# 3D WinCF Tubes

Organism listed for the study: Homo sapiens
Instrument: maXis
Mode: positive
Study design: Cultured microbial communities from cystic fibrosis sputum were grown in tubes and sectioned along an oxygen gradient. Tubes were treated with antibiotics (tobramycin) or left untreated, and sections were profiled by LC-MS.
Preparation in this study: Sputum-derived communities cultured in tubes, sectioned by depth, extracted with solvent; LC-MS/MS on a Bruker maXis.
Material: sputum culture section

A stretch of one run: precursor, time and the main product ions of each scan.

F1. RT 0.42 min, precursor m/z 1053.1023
                 M/Z    RelativeIntensity
-----------------------------------------
            112.8933                    8
            114.8907                    5
            132.0712                    7
            133.1014                    5
            136.0605                   19
            136.0900                    7
            175.0012                   13
            190.0134                    9
            679.7476                    7
            831.1677                    7
            921.0469                    6
            922.0096                  100
            923.0063                   33
            925.0027                    6
            996.2131                    7

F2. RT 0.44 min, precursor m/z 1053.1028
                 M/Z    RelativeIntensity
-----------------------------------------
             93.0704                    6
            119.0365                    4
            128.0699                    4
            132.1000                   12
            136.0604                   20
            190.0126                    7
            191.0058                    4
            921.8995                    4
            922.0102                  100
            923.0124                   24
            924.0049                    9

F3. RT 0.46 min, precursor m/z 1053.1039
                 M/Z    RelativeIntensity
-----------------------------------------
            112.8961                    4
            132.0621                    4
            132.1013                   10
            133.1059                    4
            136.0628                    5
            138.0520                    4
            175.0016                    3
            190.0130                    7
            242.0393                    3
            542.0820                    4
            921.8760                    3
            922.0095                  100
            922.2205                    3
            923.0184                   22
            923.1171                    2
            923.1976                    4
            924.0482                    3

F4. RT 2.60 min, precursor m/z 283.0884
                 M/Z    RelativeIntensity
-----------------------------------------
             95.0834                   12
            103.1201                   11
            110.0726                    7
            112.0510                   18
            116.0710                    9
            118.0627                    9
            119.0379                   11
            120.0865                   11
            128.0836                   11
            129.0980                    8
            136.0613                  100
            137.0626                   10
            142.0821                    9
            143.0790                    7
            149.1241                    7
            163.0480                    7
            171.0428                   10
            177.0217                    9
            185.0829                    9
            188.9238                    8
            200.1432                    9
            203.1154                   11
            207.1725                   10
            215.0572                   11
            216.0875                    9
            221.0954                    8
            225.1037                    8
            225.1753                    8
            239.0043                    7
            243.1772                   10
            251.2091                    9
            260.1180                   13
            263.1210                    9
            267.1313                    7
            276.0877                    8
            281.1444                    9

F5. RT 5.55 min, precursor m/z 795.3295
                 M/Z    RelativeIntensity
-----------------------------------------
             93.0456                   11
            159.0572                   11
            159.1123                   12
            172.0347                   12
            173.0766                   12
            176.0602                   10
            183.1515                   16
            195.0048                   12
            201.0040                   10
            242.1831                   15
            325.2898                   10
            329.1625                   12
            409.1185                   15
            409.1592                  100
            409.2615                   10
            410.1653                   34
            411.1636                   18
            425.1381                   10
            446.1807                   12
            474.9516                   12
            478.0933                   17
            482.9082                   11
            512.2051                   12
            543.1475                   13
            591.0184                   11
            599.0920                   12
            606.5740                   15
            618.9691                   15
            621.1371                   11
            627.2059                   12
            632.9491                   10
            643.9639                   12
            686.2943                   14
            701.9848                   16
            730.4715                   13
            770.3941                   14

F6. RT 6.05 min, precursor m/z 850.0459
                 M/Z    RelativeIntensity
-----------------------------------------
            119.0865                   11
            194.0096                    6
            204.0883                    6
            244.0925                    7
            281.1377                    7
            282.1377                    7
            313.1053                    5
            313.1476                    7
            317.1953                    6
            331.9853                    7
            356.0389                    7
            359.0271                    8
            415.2123                   14
            437.0701                    6
            437.1924                  100
            437.2987                    6
            438.1984                   29
            438.9338                    6
            439.2037                    9
            456.2429                    6
            488.2787                    6
            506.2483                    5
            518.2153                    6
            527.0039                    6
            531.2518                    7
            544.7936                    6
            575.4933                    7
            609.0098                    5
            613.4969                    7
            618.9842                    6
            650.8986                    7
            697.7675                    7
            793.3778                    5
            803.4825                    7
            808.0007                   42
            809.0045                    8

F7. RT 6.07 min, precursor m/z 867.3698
                 M/Z    RelativeIntensity
-----------------------------------------
            191.1160                    3
            209.1026                    4
            231.1171                    3
            264.8553                    3
            298.9187                    2
            309.7587                    3
            339.2284                    3
            340.7899                    3
            353.2500                    3
            404.8717                    3
            411.2821                    3
            437.1918                   11
            437.4441                    3
            438.2018                    6
            439.2629                    3
            440.1966                    3
            452.9328                    3
            452.9878                    3
            453.1676                  100
            453.2673                    4
            453.2955                    5
            454.1703                   26
            454.8724                    3
            455.1673                   17
            456.1656                    3
            456.9565                    3
            461.3266                    3
            469.5391                    3
            477.5763                    3
            566.1467                    4
            681.3510                    3
            706.0251                    3
            721.9276                    3
            831.5186                    3
            843.3110                    3
            863.5544                    3

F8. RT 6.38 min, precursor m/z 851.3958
                 M/Z    RelativeIntensity
-----------------------------------------
            135.0003                    5
            138.0709                    7
            162.0496                    6
            184.0725                    8
            185.0802                    6
            193.0722                    9
            240.2321                    7
            261.1514                    8
            288.9202                    7
            344.1339                    7
            355.1245                    8
            357.1840                    7
            360.1694                    8
            368.1391                    5
            422.8871                    6
            435.8949                    7
            437.1930                  100
            437.7437                    7
            438.1974                   31
            439.2112                    8
            455.2034                    6
            471.3113                    8
            497.8749                    6
            511.0275                    7
            526.2332                    6
            554.2205                    7
            555.0491                    5
            577.5268                    6
            595.3325                    6
            631.9747                    5
            684.9935                    5
            771.2777                    7
            799.4142                    6
            808.0004                   33
            808.9969                   18
            841.4651                    6

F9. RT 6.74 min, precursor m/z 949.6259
                 M/Z    RelativeIntensity
-----------------------------------------
            104.1048                   13
            184.0738                   10
            364.3955                   14
            366.3333                   13
            387.0766                   12
            411.3451                   13
            434.0002                   17
            457.4028                   10
            459.2413                   24
            459.3094                   13
            460.2428                   17
            476.2697                   15
            496.3384                  100
            496.4032                   11
            497.3401                   50
            498.3398                   19
            515.0571                   11
            518.3185                   23
            519.3308                   22
            520.3398                   12
            598.2653                   11
            617.3186                   12
            624.2972                   10
            628.2420                   10
            671.4868                   10
            672.2007                   10
            673.0330                   14
            681.9686                   10
            723.1993                   10
            783.5762                   10
            810.5978                   12
            849.4816                   11
            852.4796                   10
            882.4015                   10
            892.2902                   14
            926.0699                   10

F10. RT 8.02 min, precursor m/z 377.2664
                 M/Z    RelativeIntensity
-----------------------------------------
             89.8672                   40
            133.1037                   30
            145.0474                   48
            147.0702                   36
            149.0973                   53
            153.0652                   46
            161.1347                   40
            178.0891                   47
            182.0796                  100
            182.1227                   25
            183.0816                   35
            190.9786                   44
            195.0900                   81
            198.1346                   36
            212.9344                   40
            231.8127                   19
            232.0700                   41
            237.1302                   42
            240.9689                   28
            247.1362                   37
            249.9158                   36
            279.1835                   34
            290.2156                   50
            320.1938                   38
            330.3249                   48
            331.2106                   47
            333.1453                   42
            334.3255                   32
            359.3284                   43

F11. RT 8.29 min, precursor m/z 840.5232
                 M/Z    RelativeIntensity
-----------------------------------------
            146.9819                   12
            175.0303                   12
            184.0735                  100
            185.0908                   11
            186.0720                    9
            232.9488                   14
            234.1488                   10
            264.2666                    9
            343.0574                   10
            366.1465                   14
            443.2585                   11
            488.1772                    9
            519.3422                   10
            532.2643                    9
            576.5078                   12
            577.5203                   19
            578.5130                   10
            615.7139                   10
            656.5461                   12
            659.5970                   19
            666.6118                   10
            669.4839                   11
            703.6232                   11
            723.4794                    9
            725.5600                   11
            741.4612                   10
            777.4554                    9
            778.6070                   13
            780.5419                   14
            781.5679                   13
            782.5642                   30
            783.5779                   15
            811.5311                   10
            837.6071                   12
            837.6788                   10
            838.5487                   11

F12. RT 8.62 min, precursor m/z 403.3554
                 M/Z    RelativeIntensity
-----------------------------------------
             81.0673                   48
             91.0583                   45
             95.0828                   58
            104.0427                   53
            105.0325                   69
            107.0869                   53
            108.0933                   77
            111.1263                   50
            118.0843                   54
            121.1060                   51
            133.0534                   41
            133.0983                   81
            145.0999                   64
            148.0749                  100
            149.0756                   56
            151.8161                   58
            157.1003                   47
            159.1164                   66
            161.1348                   49
            173.1317                   57
            182.0822                   56
            184.0714                   56
            194.0124                   52
            201.0329                   44
            215.1751                   49
            241.1882                   42
            266.2841                   47
            271.2440                   51
            283.2382                   43
            283.2650                   51
            299.1972                   47
            311.2720                   54
            359.3474                   56
            360.1937                   47
            367.3427                   84
            385.3518                   44

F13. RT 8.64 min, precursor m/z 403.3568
                 M/Z    RelativeIntensity
-----------------------------------------
             93.0667                   46
             95.0892                   50
            105.0671                   64
            121.0993                   46
            123.0849                   51
            131.0841                   73
            133.1037                   81
            136.1181                   73
            147.1184                   53
            148.0689                   49
            149.0803                   51
            149.1410                   59
            151.9385                   47
            159.1155                   56
            177.1592                   51
            178.1262                   77
            182.0814                  100
            182.1119                   54
            184.0729                   61
            187.1493                   55
            197.0365                   46
            213.1549                   47
            217.1582                   59
            217.2000                   53
            241.1880                   63
            252.1898                   54
            264.2687                   74
            277.1224                   50
            283.2614                   54
            299.0561                   54
            302.1096                   64
            367.3536                   70
            385.3453                   81
            386.3456                   47
            401.2122                   51
            401.4471                   50

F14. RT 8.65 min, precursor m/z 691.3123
                 M/Z    RelativeIntensity
-----------------------------------------
             94.0781                    9
            117.0561                   12
            121.1037                   11
            123.1158                   15
            135.1157                    9
            139.1333                   10
            184.0740                  100
            185.0752                   20
            186.0820                   10
            221.1012                    9
            226.1696                   14
            233.2222                   12
            237.2201                   13
            239.2348                    9
            280.2601                   20
            313.1299                   11
            369.2037                   10
            384.3398                   11
            408.4393                   13
            414.7345                   12
            461.4333                   10
            547.4718                   15
            548.4683                   13
            549.4894                   26
            549.6155                   10
            551.4737                   23
            575.2070                    9
            577.5073                   11
            581.2329                   10
            658.5942                   11
            665.5093                   13
            671.3483                   13
            671.4661                   10
            688.6606                   10
            689.5581                    9
            691.3136                   39

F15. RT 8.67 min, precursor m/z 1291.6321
                 M/Z    RelativeIntensity
-----------------------------------------
            184.0779                    7
            274.8733                    8
            425.2731                   10
            438.3631                   11
            442.9950                   11
            483.2531                    7
            521.7959                    8
            581.2435                   11
            635.9028                    7
            637.3044                  100
            637.8040                    8
            638.3073                   54
            639.3239                   12
            652.3290                    8
            653.7411                   10
            654.3311                   36
            654.9902                    8
            655.1548                    7
            655.3393                   27
            656.3408                    7
            659.2845                   97
            659.3784                    7
            659.4468                    8
            659.9004                    9
            660.2964                   26
            663.5924                    8
            701.3284                    8
            762.6063                    8
            768.5410                    8
            783.5310                    7
            785.5967                    9
            804.5753                    9
            813.5995                    7
            833.6229                   10
            963.9974                    9
            991.6328                    7

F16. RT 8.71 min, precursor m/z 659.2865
                 M/Z    RelativeIntensity
-----------------------------------------
             57.9050                   11
             83.0479                   10
             87.0422                   11
             97.1060                    8
            111.0863                   10
            127.0776                   11
            129.0504                   10
            135.1133                   10
            145.9681                    8
            161.0841                    8
            184.0714                   28
            215.0803                   12
            239.0563                   10
            270.1055                    9
            277.2215                    8
            280.2682                    8
            290.1511                    8
            307.1923                   11
            315.2261                    8
            319.2624                    9
            350.3044                    9
            400.1813                    9
            446.8273                   10
            521.4647                   17
            521.4993                   12
            527.1906                    8
            550.4869                    9
            582.2449                    9
            583.2558                   13
            633.6541                    9
            638.3212                    8
            639.3069                    8
            641.3230                   13
            656.4682                   10
            656.7076                    9
            659.2816                  100

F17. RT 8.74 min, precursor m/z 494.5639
                 M/Z    RelativeIntensity
-----------------------------------------
            111.0236                   17
            121.0635                   13
            123.1357                   14
            136.0462                   12
            140.0728                    7
            151.0845                   12
            167.0729                   11
            177.0216                   11
            184.0755                    9
            193.0555                   14
            206.1523                    7
            210.1790                   12
            210.1991                    5
            226.0770                   15
            242.2561                   10
            270.2037                   14
            304.9876                   13
            340.3532                    6
            340.4119                    7
            345.2556                    9
            350.3009                   10
            363.1720                   11
            367.2812                    8
            368.3868                    7
            402.2242                   12
            433.2550                    9
            436.2766                    9
            449.2765                    7
            478.4889                   11
            479.3851                    7
            491.3097                   13
            494.5637                  100

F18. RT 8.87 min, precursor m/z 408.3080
                 M/Z    RelativeIntensity
-----------------------------------------
             82.0637                   18
            119.0648                   15
            123.1114                   22
            125.0000                   14
            127.0912                   22
            133.1038                   25
            156.0481                   22
            157.0853                   23
            161.1171                   20
            164.1108                   19
            166.0621                   16
            183.0897                   15
            184.0732                   77
            185.0098                   22
            193.0942                   19
            199.1208                   14
            207.0724                   14
            207.7852                   18
            220.0945                   19
            222.0571                   17
            227.0464                   20
            233.1949                   14
            244.2075                   18
            250.1673                   14
            250.1910                   29
            262.2511                   15
            264.2718                  100
            265.2793                   29
            268.8234                   18
            299.2796                   21
            307.1647                   16
            319.3053                   20
            329.9385                   19
            333.1308                   15
            389.3247                   16
            396.2743                   16

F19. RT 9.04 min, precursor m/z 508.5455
                 M/Z    RelativeIntensity
-----------------------------------------
             81.0439                   10
             85.0985                    9
             95.0853                   10
            116.1009                   10
            126.9970                    9
            133.1679                   13
            145.0521                    8
            146.9858                   13
            149.0172                    9
            159.1148                    9
            183.2133                   13
            184.0727                   20
            184.1050                   13
            188.1213                   12
            256.2625                   14
            262.1962                   10
            284.3027                   18
            315.0427                    9
            321.3116                    8
            358.2626                   10
            366.3178                    9
            388.3955                    9
            389.3990                    9
            392.3150                    7
            432.2788                   10
            438.3673                    7
            444.3517                    8
            448.1814                    9
            451.4953                    9
            464.0715                   11
            470.3446                    7
            505.3404                   11
            506.3553                    7
            506.3866                    9
            506.4301                    7
            508.5429                  100

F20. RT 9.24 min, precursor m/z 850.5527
                 M/Z    RelativeIntensity
-----------------------------------------
             69.0836                    9
            112.9652                    9
            113.1301                    9
            125.1333                   10
            139.8376                    9
            146.9819                   13
            151.0918                    9
            158.1933                   11
            184.0744                  100
            184.1104                   14
            185.0792                   21
            201.1172                    9
            249.2562                    9
            366.1884                   10
            504.3560                   15
            508.4777                   11
            546.2974                    9
            573.5679                    8
            599.5090                    9
            600.5018                   11
            601.5269                   10
            661.6064                   18
            721.4678                   16
            725.4939                    8
            732.5410                    9
            780.5653                   11
            782.5518                   20
            783.5729                   22
            784.5737                   15
            792.5972                    9
            794.5970                   12
            808.0007                   29
            848.5817                    8
            848.5979                    9
            848.6189                   10
            848.9596                    9

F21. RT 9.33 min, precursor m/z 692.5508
                 M/Z    RelativeIntensity
-----------------------------------------
             95.0912                   11
            109.1033                   12
            125.0024                   11
            152.8710                    9
            152.9915                   11
            157.0828                   10
            184.0737                  100
            197.1509                    8
            197.1872                    9
            211.2004                    9
            221.1722                    9
            239.2348                    8
            251.0925                    8
            251.8901                    9
            263.1338                    9
            263.2306                    9
            272.1974                   11
            274.0995                   10
            278.1260                   10
            279.2477                   14
            283.2852                    8
            353.2724                    8
            361.3170                    9
            434.1823                   10
            491.4159                    9
            548.4883                   11
            549.3220                   10
            549.4843                   17
            550.4661                   10
            626.4296                    9
            648.4766                    8
            686.3725                   10
            689.4953                   18
            689.5659                   10
            690.4597                   10
            690.5089                   10

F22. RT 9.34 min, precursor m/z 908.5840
                 M/Z    RelativeIntensity
-----------------------------------------
            115.1029                    8
            142.0252                    7
            157.1351                    6
            162.0753                   68
            162.1051                   12
            163.0772                   10
            163.1445                    6
            181.1662                    5
            184.0742                   10
            193.1246                    5
            200.8947                    5
            223.0178                    5
            276.2066                    6
            277.2126                    5
            283.0251                    7
            284.9904                    6
            293.2101                    8
            305.9777                   17
            311.2557                    7
            327.0941                    5
            334.0883                    5
            339.2906                    8
            342.2740                    5
            495.5797                    6
            535.8388                    6
            550.9305                    5
            575.5040                  100
            576.5084                   36
            577.5156                   22
            588.3829                    6
            613.4803                    8
            649.5182                    6
            724.5952                    5
            782.5591                    9
            893.7217                    6
            906.6136                    8

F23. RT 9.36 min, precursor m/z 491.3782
                 M/Z    RelativeIntensity
-----------------------------------------
            105.0651                   38
            123.0960                   52
            127.1113                   46
            141.8358                   46
            155.1133                   64
            168.0378                   51
            172.1286                   48
            184.0782                   66
            206.1209                   39
            215.0776                   75
            229.1359                   63
            235.1356                   49
            240.2751                   43
            242.2786                   37
            270.2803                   54
            270.3116                   40
            283.2648                   57
            310.1191                   47
            318.8969                   77
            336.2536                   94
            337.2668                   45
            361.3661                   44
            363.1633                   37
            365.2231                   58
            391.3552                   51
            403.3732                   37
            408.1783                   49
            422.2412                   54
            431.3167                   48
            437.3610                   49
            449.3249                  100
            449.3945                   39
            461.3480                   46
            472.4338                   41
            489.3554                   50
            491.3815                   63

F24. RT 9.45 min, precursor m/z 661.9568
                 M/Z    RelativeIntensity
-----------------------------------------
             80.0520                   51
             89.0587                   37
            117.0927                   38
            131.0727                   34
            133.0859                   43
            146.1171                   43
            155.1043                   37
            166.0851                   37
            177.1153                  100
            184.0728                   43
            188.1050                   41
            219.1165                   34
            221.1359                   37
            222.1341                   33
            225.1454                   33
            228.1260                   33
            229.1447                   34
            232.1427                   42
            246.2557                   33
            311.2024                   35
            313.2741                   54
            351.2518                   53
            360.1805                   33
            380.2938                   38
            411.3410                   39
            467.3756                   54
            468.3800                   35
            492.4119                   35
            507.3997                   33
            521.5029                   35
            523.4686                   34
            527.7982                   34
            599.9731                   33
            607.4835                   58
            611.5732                   43
            659.4458                   38

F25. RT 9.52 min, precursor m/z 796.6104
                 M/Z    RelativeIntensity
-----------------------------------------
             86.0923                   11
             95.0931                    7
             97.9660                    6
            103.0394                    6
            109.1008                    6
            121.0994                    6
            123.1158                    6
            127.0710                    6
            129.0709                    6
            145.8505                    6
            153.1218                    6
            184.0733                  100
            185.0781                   12
            186.0834                    6
            195.0005                    9
            275.9391                    6
            309.2481                    6
            397.3752                    6
            399.2715                    6
            464.3759                    6
            501.8835                    7
            530.2672                    6
            585.5030                    7
            599.4746                    6
            605.5319                    8
            622.5402                    7
            639.4925                    8
            651.5145                    6
            652.5303                   13
            654.5500                   14
            655.5684                    8
            735.5223                    7
            739.4598                    8
            740.4988                    6
            794.5894                   12
            796.6165                   12

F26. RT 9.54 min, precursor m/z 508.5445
                 M/Z    RelativeIntensity
-----------------------------------------
             88.0746                    9
             95.0873                    9
            121.1081                    8
            131.0477                    9
            133.1129                   10
            169.1011                    9
            184.0754                    9
            184.8854                    9
            196.1362                    9
            214.2184                    9
            221.2283                    7
            225.1215                    7
            250.1767                    7
            252.2624                    7
            255.0103                    8
            256.2643                   13
            271.1423                    7
            284.2981                   18
            313.2002                    9
            340.3531                   11
            351.2688                    8
            390.0859                   11
            390.3882                    7
            397.2799                   10
            399.8038                    8
            418.4265                    8
            436.3969                    8
            451.2758                    7
            452.2644                    8
            453.5081                    9
            463.3481                   19
            475.3025                    8
            505.3474                    9
            505.3877                   14
            506.5478                   13
            508.5439                  100

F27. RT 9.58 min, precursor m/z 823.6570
                 M/Z    RelativeIntensity
-----------------------------------------
            111.1200                    8
            146.9805                   14
            167.9786                    9
            184.0741                   86
            185.0769                    9
            187.0813                    8
            194.1287                   10
            223.0861                    8
            258.2011                    8
            286.1292                    8
            286.1897                    9
            305.9848                    8
            417.4686                    8
            423.3229                  100
            424.3239                   61
            425.3257                    8
            441.3350                   68
            442.3262                   15
            464.3769                    8
            493.3741                    7
            543.3979                    8
            616.5040                    7
            640.4983                    8
            687.6279                    9
            751.5041                    8
            761.5150                    8
            763.5192                    9
            764.5232                   12
            764.6064                   15
            766.4893                   14
            766.6030                    7
            767.5170                    8
            819.6500                    9
            820.5950                   11
            821.5291                    8
            821.6401                    8

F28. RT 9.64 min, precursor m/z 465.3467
                 M/Z    RelativeIntensity
-----------------------------------------
             80.9491                   10
             86.1008                   11
            120.0124                    9
            149.0220                    9
            161.0438                    7
            195.0880                    7
            197.1173                    8
            198.9889                    8
            209.0651                    9
            217.9292                   10
            242.0470                   10
            278.1325                    8
            310.2730                    7
            316.1728                    7
            320.3396                    8
            321.2368                    7
            324.8417                   10
            326.3002                   14
            354.3330                   10
            366.8888                    8
            377.2961                  100
            378.2978                   38
            378.3423                    8
            388.2780                    8
            402.2280                    8
            405.2887                   77
            406.2956                   16
            407.2995                    9
            421.3347                   14
            423.2958                   19
            423.3588                    8
            424.3066                   20
            425.2691                    7
            426.2823                    8
            445.3705                   11
            462.2924                    9

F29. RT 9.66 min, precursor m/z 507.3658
                 M/Z    RelativeIntensity
-----------------------------------------
             86.0934                   30
             89.0643                   28
            121.0949                   30
            123.1158                   34
            127.1494                   32
            174.1510                   35
            177.1062                   29
            192.9698                   26
            195.1352                   28
            199.8675                   25
            203.1436                   28
            207.9456                   42
            211.2465                   32
            233.0036                   36
            254.2775                   31
            256.2659                   34
            257.2413                   26
            259.1697                   26
            265.2112                   32
            270.3180                   32
            282.0649                   36
            306.2772                   25
            341.8216                   27
            361.1732                   30
            395.3882                   32
            438.5006                   30
            463.3472                   42
            464.3541                   27
            487.6856                   32
            490.4419                   25
            504.3132                   28
            504.5409                   34
            505.3460                   30
            505.4002                   42
            505.4790                   28
            507.3637                  100

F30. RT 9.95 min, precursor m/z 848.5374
                 M/Z    RelativeIntensity
-----------------------------------------
             97.1021                   17
            101.0633                   12
            146.9797                   23
            184.0747                  100
            185.0740                   33
            206.0523                   14
            209.1484                   16
            249.1024                   14
            325.3255                   18
            343.1570                   11
            369.3449                   14
            415.8159                   13
            475.1681                   12
            508.4419                   11
            508.5495                   13
            533.4208                   12
            546.2836                   13
            549.5407                   11
            577.5109                   14
            584.3392                   12
            590.4819                   12
            599.5005                   13
            623.4974                   13
            645.4678                   12
            668.5946                   23
            685.5236                   13
            722.4794                   13
            723.4809                   17
            761.6057                   18
            780.5531                   38
            781.5529                   38
            782.5696                   32
            783.5667                   18
            808.0085                   36
            845.6269                   16
            846.5630                   20
